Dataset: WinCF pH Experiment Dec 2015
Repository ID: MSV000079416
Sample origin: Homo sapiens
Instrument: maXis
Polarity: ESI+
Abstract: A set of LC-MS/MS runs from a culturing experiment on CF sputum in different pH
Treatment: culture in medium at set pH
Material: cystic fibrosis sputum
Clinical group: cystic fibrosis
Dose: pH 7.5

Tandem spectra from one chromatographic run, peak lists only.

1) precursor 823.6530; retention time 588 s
[184.0737 (100) | 823.6489 (12) | 510.5593 (9) | 523.5875 (8) | 766.5858 (8) | 522.6005 (7) | 761.5726 (7) | 185.0770 (6) | 769.4600 (6) | 283.2905 (6) | 310.1722 (6) | 628.6984 (6) | 111.1154 (5) | 313.1342 (5) | 639.5384 (5) | 205.1438 (5) | 756.5427 (5) | 181.1897 (5) | 317.2458 (5) | 761.5212 (5) | 314.2045 (5) | 307.0605 (5)]

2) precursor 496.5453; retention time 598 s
[496.5445 (100) | 494.5632 (46) | 478.5385 (15) | 254.2846 (13) | 268.3023 (12) | 272.2936 (10) | 378.4133 (7) | 282.3126 (7) | 464.5201 (6) | 258.2803 (6) | 124.1136 (6) | 479.5410 (6) | 340.3227 (6) | 445.1081 (5) | 121.1078 (5) | 240.2655 (5) | 267.0771 (5) | 273.3078 (5) | 294.3207 (5) | 396.3798 (5) | 104.0198 (4) | 116.0642 (4)]

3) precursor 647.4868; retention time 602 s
[264.2676 (100) | 647.4922 (76) | 282.2797 (50) | 265.2679 (25) | 644.5317 (19) | 644.5983 (18) | 482.5198 (17) | 645.4850 (16) | 645.5926 (16) | 587.4151 (15) | 382.3490 (13) | 305.2484 (13) | 181.0587 (12) | 350.2374 (12) | 139.1524 (11) | 149.0168 (11) | 341.2955 (11) | 349.3488 (11) | 527.4590 (11) | 121.1057 (11) | 279.2113 (11) | 285.2346 (11)]

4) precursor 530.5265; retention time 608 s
[530.5238 (100) | 473.3889 (10) | 269.2408 (8) | 459.3788 (8) | 489.3587 (8) | 302.1743 (7) | 487.3642 (7) | 513.5337 (7) | 142.1602 (7) | 343.8368 (7) | 411.3716 (7) | 483.4111 (7) | 515.5314 (7) | 172.0906 (6) | 325.2796 (6) | 167.1097 (6) | 528.4540 (6) | 234.2205 (6) | 283.2494 (6) | 176.9885 (6) | 299.1547 (6) | 489.4027 (6)]

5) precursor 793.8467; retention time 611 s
[508.5448 (100) | 184.0701 (61) | 509.5423 (48) | 522.5982 (37) | 510.5580 (22) | 164.0064 (21) | 655.5573 (17) | 185.0752 (15) | 523.5940 (14) | 738.5593 (13) | 725.5554 (12) | 511.5555 (11) | 311.2574 (10) | 789.6137 (10) | 511.5739 (9) | 438.5146 (9) | 507.4117 (9) | 205.0947 (9) | 149.0877 (9) | 120.9631 (9) | 538.6165 (9) | 266.1771 (9)]

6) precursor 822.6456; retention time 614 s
[184.0713 (100) | 522.5979 (59) | 822.6378 (26) | 674.6050 (20) | 192.1232 (17) | 317.1789 (16) | 482.5307 (16) | 286.3134 (16) | 523.5886 (15) | 151.1562 (15) | 283.0265 (15) | 756.5236 (15) | 515.4748 (14) | 166.0994 (14) | 726.6689 (14) | 179.2071 (14) | 177.1347 (14) | 536.5333 (13) | 186.0791 (13) | 254.2846 (13) | 678.3795 (13) | 551.6124 (12)]

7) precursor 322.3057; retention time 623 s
[322.3065 (100) | 124.0895 (13) | 109.0415 (12) | 133.1006 (11) | 265.1297 (11) | 109.0752 (10) | 240.1284 (10) | 131.0605 (10) | 199.1085 (9) | 320.1752 (9) | 145.0996 (9) | 143.0880 (9) | 213.1139 (9) | 308.0835 (8) | 151.0769 (8) | 227.1367 (8) | 223.0863 (7) | 280.1522 (7) | 148.0792 (6) | 200.1112 (6) | 111.0015 (6) | 245.0607 (6)]

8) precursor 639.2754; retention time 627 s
[279.1121 (100) | 271.2036 (56) | 223.0514 (50) | 280.1178 (41) | 335.1766 (36) | 639.2830 (29) | 264.2622 (23) | 213.1579 (21) | 395.0507 (20) | 215.1371 (20) | 189.1581 (20) | 509.5443 (18) | 258.2808 (18) | 336.1813 (18) | 510.5681 (16) | 567.2676 (15) | 293.1747 (14) | 176.0668 (13) | 636.5036 (13) | 205.0435 (12) | 130.1603 (12) | 197.1400 (12)]

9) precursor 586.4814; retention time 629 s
[586.4794 (100) | 584.6084 (16) | 584.4276 (8) | 132.1015 (7) | 170.0369 (7) | 164.0176 (7) | 123.1199 (7) | 139.0842 (7) | 334.2063 (7) | 480.5073 (7) | 536.5554 (7) | 558.4680 (7) | 141.1668 (7) | 178.1068 (7) | 113.1381 (7) | 148.0921 (7) | 223.1172 (7) | 140.1341 (6) | 481.3889 (6) | 109.0759 (6) | 339.2159 (6) | 568.5099 (6)]

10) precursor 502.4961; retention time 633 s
[502.4934 (100) | 500.5255 (28) | 421.3794 (19) | 303.2921 (18) | 124.9996 (18) | 352.9429 (18) | 167.1100 (18) | 118.0838 (17) | 95.0886 (17) | 461.4166 (16) | 271.8837 (16) | 229.1947 (15) | 325.2228 (15) | 500.4647 (15) | 458.3874 (15) | 249.1713 (14) | 293.2126 (14) | 457.3707 (14) | 293.8938 (14) | 252.8785 (14) | 132.0918 (13) | 161.1330 (13)]

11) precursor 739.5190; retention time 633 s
[164.0077 (100) | 480.5099 (77) | 260.1623 (46) | 120.9647 (32) | 481.5126 (31) | 184.0694 (28) | 601.5234 (24) | 695.4590 (24) | 597.4766 (22) | 261.1709 (20) | 146.9830 (19) | 182.0184 (19) | 578.5081 (18) | 697.4788 (18) | 523.5980 (18) | 696.4575 (17) | 674.6080 (15) | 575.4927 (15) | 600.5051 (15) | 599.4932 (15) | 698.4836 (15) | 337.2661 (14)]

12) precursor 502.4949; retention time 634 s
[502.4952 (100) | 500.5153 (22) | 499.5114 (13) | 113.0829 (12) | 181.0687 (11) | 191.1647 (10) | 245.2234 (10) | 457.4423 (10) | 209.0797 (10) | 429.3121 (10) | 429.4233 (10) | 147.1185 (9) | 269.1857 (9) | 457.3386 (9) | 216.1786 (9) | 454.3691 (9) | 222.1527 (9) | 476.5151 (9) | 352.3525 (8) | 185.1657 (8) | 499.5656 (8) | 500.4615 (8)]

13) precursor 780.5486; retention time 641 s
[721.4778 (100) | 184.0718 (92) | 780.5414 (68) | 146.9799 (52) | 723.4888 (51) | 778.5502 (47) | 480.4975 (41) | 470.2555 (41) | 510.5575 (38) | 167.0297 (38) | 295.2371 (37) | 597.4804 (33) | 778.8091 (31) | 264.2666 (31) | 164.0017 (30) | 524.3015 (30) | 538.6000 (29) | 725.4968 (29) | 319.3297 (29) | 493.4385 (28) | 599.5070 (28) | 125.0926 (27)]

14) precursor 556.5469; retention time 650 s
[264.2652 (100) | 554.5493 (77) | 270.2752 (71) | 311.2928 (64) | 265.2692 (33) | 252.2702 (30) | 312.2978 (23) | 271.2808 (22) | 556.5518 (20) | 298.3087 (18) | 282.2769 (16) | 283.2578 (14) | 286.3053 (14) | 254.2796 (13) | 270.2451 (10) | 288.3305 (10) | 300.2799 (9) | 121.0974 (9) | 282.3087 (9) | 97.0994 (8) | 253.2668 (8) | 554.3912 (8)]

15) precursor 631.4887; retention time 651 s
[631.4879 (100) | 319.2183 (47) | 282.2764 (21) | 313.2693 (18) | 121.1030 (17) | 256.2144 (16) | 287.3127 (16) | 310.3495 (15) | 122.1004 (15) | 629.5006 (15) | 195.0985 (15) | 266.1348 (15) | 265.2469 (14) | 629.5349 (14) | 166.0998 (14) | 255.2130 (14) | 163.0765 (14) | 311.1836 (14) | 510.5487 (14) | 357.0584 (13) | 516.3121 (13) | 173.1273 (13)]

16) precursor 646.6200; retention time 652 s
[264.2670 (100) | 646.6291 (42) | 262.2482 (36) | 576.4887 (32) | 265.2660 (31) | 252.2586 (24) | 167.0952 (21) | 644.5865 (20) | 644.6293 (19) | 643.5320 (18) | 628.6053 (17) | 644.3861 (15) | 284.1767 (14) | 282.2778 (14) | 258.2773 (13) | 597.5319 (12) | 122.0932 (12) | 133.1010 (12) | 305.2436 (12) | 150.0260 (12) | 296.8107 (12) | 617.5969 (12)]

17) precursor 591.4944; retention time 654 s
[264.2661 (100) | 591.4927 (34) | 282.2751 (18) | 531.4788 (12) | 265.2669 (11) | 252.2654 (10) | 589.4431 (10) | 588.5349 (8) | 589.4855 (8) | 325.3272 (7) | 182.0788 (7) | 529.4651 (7) | 312.3160 (6) | 309.3248 (6) | 576.5803 (6) | 589.3004 (6) | 310.3090 (5) | 233.2269 (5) | 529.4390 (5) | 517.2755 (5) | 532.4620 (5) | 262.2095 (5)]

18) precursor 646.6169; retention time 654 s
[264.2674 (100) | 262.2507 (31) | 282.2786 (24) | 576.4971 (22) | 577.4995 (21) | 265.2706 (21) | 646.6210 (18) | 643.5650 (12) | 252.2686 (11) | 644.5977 (11) | 263.2529 (8) | 209.1575 (8) | 628.6121 (7) | 165.1574 (7) | 280.2643 (7) | 578.2866 (7) | 166.1091 (6) | 598.6042 (6) | 267.2715 (6) | 192.1583 (6) | 451.3911 (6) | 149.1315 (6)]

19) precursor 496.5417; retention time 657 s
[496.5387 (100) | 494.5562 (22) | 268.2981 (17) | 272.2914 (16) | 423.3936 (16) | 254.2767 (16) | 378.4039 (16) | 258.2730 (13) | 422.3934 (11) | 309.3201 (10) | 95.0882 (10) | 255.2792 (9) | 244.2605 (8) | 478.4551 (8) | 243.3025 (7) | 242.2449 (7) | 72.9968 (7) | 137.0885 (7) | 151.1478 (7) | 240.1955 (7) | 137.0606 (7) | 452.3571 (7)]

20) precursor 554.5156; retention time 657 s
[264.2646 (100) | 270.2755 (63) | 252.2621 (39) | 311.2941 (32) | 282.2748 (24) | 551.6328 (24) | 265.2680 (19) | 253.2979 (14) | 254.2833 (14) | 296.3239 (13) | 552.5818 (13) | 272.2552 (12) | 109.1018 (11) | 283.2672 (10) | 282.3155 (9) | 218.9135 (9) | 302.2080 (9) | 309.2816 (9) | 171.1681 (9) | 209.1566 (9) | 297.2532 (9) | 361.2696 (8)]

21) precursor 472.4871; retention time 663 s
[472.4855 (100) | 469.5419 (76) | 470.5464 (26) | 470.4207 (23) | 147.0848 (13) | 227.2574 (12) | 374.1823 (11) | 140.0775 (11) | 244.2968 (11) | 287.3495 (11) | 416.2976 (11) | 297.3457 (10) | 174.0941 (10) | 326.3420 (10) | 407.2695 (9) | 386.1708 (9) | 430.3757 (9) | 180.1738 (9) | 247.1918 (9) | 177.1633 (9) | 145.0666 (9) | 232.9993 (8)]

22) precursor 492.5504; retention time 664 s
[492.5473 (100) | 490.5169 (60) | 242.2832 (42) | 268.2920 (32) | 254.2843 (31) | 490.4188 (30) | 478.5395 (25) | 115.0876 (24) | 422.3888 (24) | 355.2440 (23) | 447.3171 (23) | 183.1752 (21) | 236.2366 (19) | 213.0688 (17) | 281.2464 (17) | 110.8578 (17) | 278.1080 (17) | 270.3123 (17) | 282.3178 (17) | 296.3275 (17) | 447.9648 (17) | 490.4578 (17)]

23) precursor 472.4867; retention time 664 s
[469.5443 (100) | 472.4878 (76) | 470.5441 (44) | 470.4344 (21) | 188.1102 (16) | 212.1442 (16) | 270.2574 (13) | 199.1603 (13) | 317.2281 (12) | 105.0687 (12) | 427.2070 (12) | 159.1133 (12) | 161.1333 (12) | 192.0816 (12) | 468.5522 (12) | 199.0285 (11) | 147.1213 (11) | 222.1830 (11) | 184.9769 (11) | 175.0663 (11) | 241.2741 (10) | 179.1058 (10)]

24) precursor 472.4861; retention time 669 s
[472.4871 (100) | 469.5428 (46) | 470.5466 (15) | 469.3165 (11) | 255.2908 (8) | 280.3032 (7) | 470.3890 (7) | 206.1240 (7) | 470.3162 (7) | 161.1405 (7) | 335.2145 (7) | 95.0866 (7) | 297.1367 (6) | 186.1464 (6) | 227.2545 (6) | 318.3119 (6) | 469.2315 (6) | 132.9866 (6) | 172.1142 (6) | 469.3607 (5) | 259.1252 (5) | 432.9614 (5)]

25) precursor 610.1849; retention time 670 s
[355.0684 (100) | 357.0668 (50) | 239.0933 (45) | 221.0820 (43) | 285.0081 (39) | 147.0659 (28) | 282.3141 (26) | 149.0439 (26) | 356.0692 (25) | 222.0823 (22) | 400.9835 (21) | 415.0397 (21) | 419.0014 (19) | 510.5589 (19) | 419.9940 (19) | 607.5151 (19) | 281.0505 (18) | 299.0592 (18) | 607.6393 (17) | 417.0269 (15) | 375.0635 (15) | 305.0219 (15)]

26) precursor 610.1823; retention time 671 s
[355.0663 (100) | 356.0689 (47) | 239.0930 (44) | 221.0857 (29) | 147.0641 (26) | 281.0476 (25) | 285.0067 (25) | 301.0511 (24) | 299.0587 (23) | 415.0413 (23) | 357.0660 (20) | 303.0141 (19) | 150.0405 (19) | 606.6088 (19) | 416.0381 (17) | 371.1035 (17) | 167.0501 (16) | 400.9824 (16) | 266.9924 (15) | 254.2926 (14) | 282.3063 (14) | 402.9671 (14)]

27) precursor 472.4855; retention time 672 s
[472.4843 (100) | 469.5428 (34) | 470.5438 (10) | 470.3817 (6) | 105.0744 (6) | 430.3607 (6) | 104.9684 (6) | 274.3118 (5) | 470.7390 (5) | 116.0713 (5) | 273.1367 (5) | 245.2649 (5) | 259.0863 (5) | 338.1868 (5) | 454.3899 (5) | 342.3268 (5) | 351.1330 (5) | 151.0700 (5) | 470.3222 (5) | 220.0361 (5) | 354.2242 (5) | 268.1396 (5)]

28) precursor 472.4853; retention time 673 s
[472.4870 (100) | 469.5412 (26) | 470.3736 (15) | 116.0714 (12) | 470.5430 (9) | 280.2926 (9) | 228.1963 (7) | 298.3052 (7) | 340.3163 (7) | 265.1728 (7) | 164.1166 (7) | 229.0951 (6) | 469.3087 (6) | 195.0960 (6) | 298.3114 (6) | 148.9737 (5) | 191.1730 (5) | 122.0983 (5) | 383.2735 (5) | 427.2346 (5) | 217.0769 (5) | 452.5122 (5)]

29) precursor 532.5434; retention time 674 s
[532.5488 (100) | 530.5609 (28) | 529.5629 (20) | 279.2323 (19) | 165.0858 (19) | 256.2625 (18) | 267.2909 (16) | 511.5536 (16) | 166.0962 (15) | 110.1032 (14) | 324.2874 (14) | 529.4440 (14) | 307.3140 (14) | 530.6351 (14) | 106.0692 (14) | 209.1286 (13) | 139.0699 (13) | 151.0921 (13) | 107.0583 (13) | 287.2382 (13) | 265.2635 (12) | 124.0888 (12)]

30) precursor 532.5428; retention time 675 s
[532.5460 (100) | 530.5351 (30) | 493.4265 (29) | 279.2271 (28) | 530.3000 (27) | 124.0897 (26) | 121.1029 (24) | 153.1416 (22) | 252.2869 (21) | 270.3100 (21) | 473.2048 (21) | 472.4526 (20) | 529.3619 (20) | 529.5497 (18) | 132.0983 (18) | 123.0401 (18) | 296.2731 (18) | 530.4662 (18) | 486.3659 (17) | 280.2292 (17) | 284.2841 (17) | 437.3686 (17)]
